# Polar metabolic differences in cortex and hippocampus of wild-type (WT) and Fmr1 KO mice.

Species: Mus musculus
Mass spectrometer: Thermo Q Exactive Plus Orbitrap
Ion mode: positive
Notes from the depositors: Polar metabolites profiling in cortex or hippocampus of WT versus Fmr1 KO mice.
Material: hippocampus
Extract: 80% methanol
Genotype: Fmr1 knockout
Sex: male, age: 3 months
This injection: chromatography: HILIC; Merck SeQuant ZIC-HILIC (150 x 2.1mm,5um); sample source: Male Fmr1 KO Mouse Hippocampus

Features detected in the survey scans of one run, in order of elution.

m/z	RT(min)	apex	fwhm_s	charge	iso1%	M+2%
170.060	0.12	2.9e4	12	-	-	-
156.042	0.17	3.8e5	10	-	-	-
206.025	0.17	2.8e5	7	-	-	-
73.077	0.17	1.7e5	10	-	-	-
229.170	0.17	1.3e5	9	-	-	-
530.529	0.17	1.2e5	12	-	-	-
294.253	0.17	5.2e4	12	-	-	-
393.297	0.20	1.7e5	10	1	27	-
191.085	0.20	1.5e5	13	-	-	-
150.077	0.20	1.0e5	13	-	-	-
149.074	0.20	7.2e4	13	-	-	-
212.105	0.20	5.2e4	13	-	-	-
317.115	0.20	3.7e4	12	-	-	-
179.118	0.20	2.8e4	10	-	-	-
435.167	0.22	5.4e5	7	1	19	43
183.185	0.22	5.0e5	10	-	-	-
243.185	0.22	4.3e5	9	-	-	-
409.271	0.22	4.1e5	9	1	27	-
423.130	0.22	3.0e5	10	-	-	-
198.128	0.22	2.5e5	9	-	-	-
200.143	0.22	2.3e5	9	-	-	-
131.064	0.22	2.2e5	12	-	-	-
290.074	0.22	2.1e5	10	-	-	-
411.094	0.22	2.1e5	13	-	-	-
133.076	0.22	2.0e5	9	-	-	-
381.120	0.22	1.6e5	7	-	-	-
463.198	0.22	1.6e5	6	-	-	-
425.128	0.22	1.5e5	7	-	-	-
198.079	0.22	1.5e5	10	-	-	-
127.123	0.22	1.4e5	12	-	-	-
204.051	0.22	1.2e5	9	-	-	-
292.072	0.22	9.3e4	10	-	-	-
383.117	0.22	8.4e4	9	-	-	-
382.041	0.22	7.0e4	9	-	-	-
239.248	0.22	6.6e4	10	-	-	-
266.284	0.22	6.6e4	10	-	-	-
166.072	0.22	6.4e4	7	-	-	-
256.169	0.22	6.0e4	9	-	-	-
161.107	0.22	5.7e4	7	-	-	-
445.407	0.22	5.1e4	10	-	-	-
153.066	0.22	4.0e4	12	-	-	-
231.149	0.22	3.8e4	10	-	-	-
254.247	0.22	3.8e4	10	-	-	-
195.113	0.22	3.7e4	15	-	-	-
156.081	0.22	3.6e4	12	-	-	-
151.061	0.22	3.6e4	10	-	-	-
106.065	0.22	3.5e4	9	-	-	-
250.093	0.24	5.9e4	13	-	-	-
171.143	0.24	4.0e4	13	-	-	-
103.956	0.27	4.0e5	15	-	-	-
276.096	0.27	6.2e4	12	-	-	-
215.094	0.27	3.5e4	12	-	-	-
251.054	0.27	2.5e4	12	-	-	-
236.027	0.29	2.2e5	12	-	-	-
174.091	0.29	1.8e5	9	-	-	-
186.124	0.29	2.7e4	9	-	-	-
161.132	0.32	2.6e4	9	-	-	-
87.064	0.37	2.6e4	16	-	-	-
278.038	0.39	4.1e5	10	-	-	-
82.066	0.39	2.8e4	12	-	-	-
103.956	0.41	5.6e5	7	-	-	-
105.954	0.41	3.1e5	7	-	-	-
224.914	0.41	2.2e5	9	-	-	-
226.912	0.41	2.0e5	9	-	-	-
182.118	0.41	3.5e4	50	-	-	-
281.247	0.41	3.0e4	66	-	-	-
135.117	0.41	2.6e4	13	-	-	-
274.274	0.44	3.6e4	53	-	-	-
143.082	0.44	3.5e4	60	-	-	-
664.456	0.44	3.3e4	25	-	-	-
120.066	0.44	2.5e4	15	-	-	-
232.040	0.46	8.3e4	15	-	-	-
118.083	0.46	4.6e4	13	-	-	-
290.269	0.46	3.1e4	66	-	-	-
405.199	0.46	3.0e4	20	-	-	-
154.097	0.46	3.0e4	19	-	-	-
133.086	0.46	2.3e4	25	-	-	-
212.033	0.51	2.2e4	10	-	-	-
141.066	0.54	2.9e4	6	-	-	-
168.069	0.56	4.9e5	10	-	-	-
216.157	0.56	3.4e5	10	-	-	-
243.185	0.56	3.1e5	9	1	18	-
423.130	0.56	3.1e5	9	-	-	-
411.094	0.56	2.5e5	9	-	-	-
437.164	0.56	2.5e5	9	-	-	-
369.083	0.56	2.2e5	9	-	-	-
236.027	0.56	2.0e5	9	-	-	-
530.529	0.56	1.8e5	9	-	-	-
133.076	0.56	1.7e5	9	-	-	-
198.079	0.56	1.7e5	10	-	-	-
129.048	0.56	1.4e5	12	-	-	-
381.120	0.56	1.4e5	9	-	-	-
352.182	0.56	1.4e5	9	-	-	-
213.138	0.56	1.3e5	18	-	-	-
250.093	0.56	1.1e5	12	-	-	-
202.122	0.56	9.2e4	12	-	-	-
445.408	0.56	7.2e4	18	-	-	-
149.074	0.56	6.8e4	13	-	-	-
122.097	0.56	5.7e4	28	-	-	-
225.138	0.56	5.7e4	10	-	-	-
212.104	0.56	5.2e4	35	-	-	-
203.121	0.56	5.2e4	12	-	-	-
151.061	0.56	5.1e4	16	-	-	-
256.169	0.56	5.1e4	10	-	-	-
149.082	0.56	5.1e4	16	-	-	-
397.114	0.56	4.8e4	15	-	-	-
137.065	0.56	4.7e4	15	-	-	-
166.072	0.56	3.8e4	25	-	-	-
150.103	0.56	3.2e4	19	-	-	-
254.248	0.56	3.2e4	19	-	-	-
97.040	0.56	2.9e4	16	-	-	-
121.076	0.56	2.6e4	12	-	-	-
140.107	0.59	3.6e4	66	-	-	-
283.175	0.59	3.3e4	28	-	-	-
100.051	0.59	3.0e4	23	-	-	-
161.132	0.59	2.9e4	15	-	-	-
409.271	0.61	3.4e5	10	1	26	-
145.985	0.61	2.2e5	7	-	-	-
393.297	0.61	1.9e5	9	-	-	-
290.074	0.61	1.8e5	9	-	-	-
226.912	0.61	1.8e5	7	-	-	-
224.914	0.61	1.7e5	7	-	-	-
127.123	0.61	1.3e5	7	-	-	-
274.097	0.61	1.2e5	7	-	-	-
470.420	0.61	1.0e5	7	-	-	-
121.966	0.61	9.8e4	7	-	-	-
238.026	0.61	6.7e4	16	-	-	-
383.117	0.61	6.6e4	9	-	-	-
266.284	0.61	5.5e4	13	-	-	-
131.962	0.61	4.7e4	7	-	-	-
214.159	0.61	4.3e4	20	-	-	-
137.107	0.61	3.9e4	29	-	-	-
103.087	0.61	3.2e4	42	-	-	-
240.170	0.61	3.2e4	32	-	-	-
181.097	0.61	3.2e4	9	-	-	-
294.254	0.61	2.9e4	15	-	-	-
264.195	0.61	2.7e4	29	-	-	-
196.169	0.61	2.7e4	13	-	-	-
121.065	0.61	2.7e4	16	-	-	-
132.077	0.61	2.7e4	18	-	-	-
242.248	0.61	2.6e4	15	-	-	-
182.081	0.61	2.5e4	19	-	-	-
435.167	0.63	4.0e5	10	-	-	-
280.096	0.63	1.8e5	10	-	-	-
158.083	0.63	1.2e5	12	-	-	-
209.107	0.63	9.6e4	12	-	-	-
382.041	0.63	8.2e4	18	-	-	-
198.055	0.63	8.1e4	34	-	-	-
465.196	0.63	4.7e4	13	-	-	-
152.082	0.63	3.9e4	50	-	-	-
118.069	0.63	3.2e4	13	-	-	-
550.628	0.63	3.2e4	18	-	-	-
127.062	0.63	3.2e4	31	-	-	-
167.093	0.63	3.1e4	25	-	-	-
285.200	0.63	3.1e4	37	-	-	-
184.133	0.63	3.0e4	13	-	-	-
212.087	0.66	5.9e4	35	-	-	-
149.096	0.66	4.3e4	67	-	-	-
143.040	0.66	3.8e4	12	-	-	-
161.111	0.66	3.1e4	23	-	-	-
117.066	0.66	2.5e4	25	-	-	-
137.096	0.68	2.9e4	12	-	-	-
215.094	0.71	4.1e4	12	-	-	-
610.183	0.71	3.2e4	50	-	-	-
111.081	0.71	2.7e4	16	-	-	-
93.070	0.71	2.7e4	31	-	-	-
163.086	0.73	2.9e4	12	-	-	-
105.045	0.73	2.5e4	12	-	-	-
242.158	0.73	2.3e4	15	-	-	-
177.055	0.76	3.0e4	31	-	-	-
173.156	0.78	3.5e4	51	-	-	-
222.149	0.78	3.3e4	35	-	-	-
138.066	0.78	3.3e4	44	-	-	-
177.127	0.78	3.3e4	25	-	-	-
184.189	0.78	3.1e4	15	-	-	-
119.049	0.78	3.0e4	26	-	-	-
246.133	0.78	2.5e4	31	-	-	-
278.038	0.80	2.1e5	9	-	-	-
236.027	0.80	1.3e5	6	-	-	-
280.036	0.80	9.6e4	9	-	-	-
238.026	0.80	6.7e4	9	-	-	-
276.096	0.80	3.7e4	9	-	-	-
106.087	0.80	2.9e4	25	-	-	-
103.956	0.83	4.0e5	12	-	-	-
105.954	0.83	2.0e5	9	-	-	-
158.083	0.83	8.1e4	9	-	-	-
209.154	0.83	3.2e4	15	-	-	-
145.979	0.83	3.1e4	6	-	-	-
225.123	0.83	3.0e4	18	-	-	-
201.160	0.83	2.4e4	10	-	-	-
213.123	0.83	2.3e4	18	-	-	-
224.914	0.85	1.5e5	9	-	-	-
226.912	0.85	1.2e5	12	-	-	-
212.106	0.85	5.9e4	32	-	-	-
131.962	0.85	2.5e4	7	-	-	-
176.107	0.85	2.3e4	23	-	-	-
251.054	0.88	2.7e4	34	-	-	-
181.060	0.88	2.6e4	16	-	-	-
304.899	0.88	2.4e4	12	-	-	-
191.111	0.88	2.3e4	22	-	-	-
